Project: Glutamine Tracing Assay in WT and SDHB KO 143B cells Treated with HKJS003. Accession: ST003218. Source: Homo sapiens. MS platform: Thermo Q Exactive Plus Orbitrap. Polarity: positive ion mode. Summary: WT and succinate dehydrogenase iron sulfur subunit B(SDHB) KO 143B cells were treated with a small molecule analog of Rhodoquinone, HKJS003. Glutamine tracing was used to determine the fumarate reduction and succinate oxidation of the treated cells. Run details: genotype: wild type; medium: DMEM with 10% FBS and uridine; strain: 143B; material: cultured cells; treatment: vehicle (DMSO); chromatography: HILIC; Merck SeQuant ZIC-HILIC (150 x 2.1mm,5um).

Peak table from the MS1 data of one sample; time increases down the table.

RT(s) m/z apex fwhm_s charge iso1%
339 290.086 1.2e5 16 - -
339 130.155 1.2e5 21 - -
339 135.061 9.5e4 17 - -
339 155.082 9.4e4 47 - -
339 202.119 8.3e4 16 - -
339 174.132 7.4e4 27 - -
339 97.065 7.2e4 57 - -
339 536.374 6.5e4 16 - -
339 213.185 4.5e4 13 - -
341 86.094 2.7e5 13 - -
341 130.050 2.1e5 37 - -
341 106.087 1.2e5 17 - -
341 357.203 1.0e5 16 - -
341 205.121 7.4e4 16 - -
341 72.045 6.8e4 20 - -
341 201.124 6.4e4 50 - -
341 166.117 4.3e4 10 - -
342 180.028 2.1e5 13 - -
342 79.042 1.7e5 16 - -
342 307.044 1.7e5 14 - -
342 269.088 1.2e5 13 - -
342 300.121 1.0e5 11 - -
342 532.440 8.6e4 34 - -
342 199.133 7.5e4 92 - -
342 174.113 7.1e4 52 - -
342 126.055 6.9e4 46 - -
342 228.123 5.1e4 19 - -
342 106.066 5.1e4 19 - -
343 118.094 1.2e5 21 - -
343 151.087 8.6e4 322 - -
343 83.086 7.8e4 131 - -
343 166.123 6.3e4 82 - -
343 198.007 5.5e4 49 - -
343 122.081 4.7e4 23 - -
345 80.050 3.1e5 21 - -
345 82.066 1.4e5 16 - -
345 150.103 9.6e4 42 - -
345 115.076 9.4e4 11 - -
345 293.064 8.9e4 14 - -
345 149.082 8.1e4 67 - -
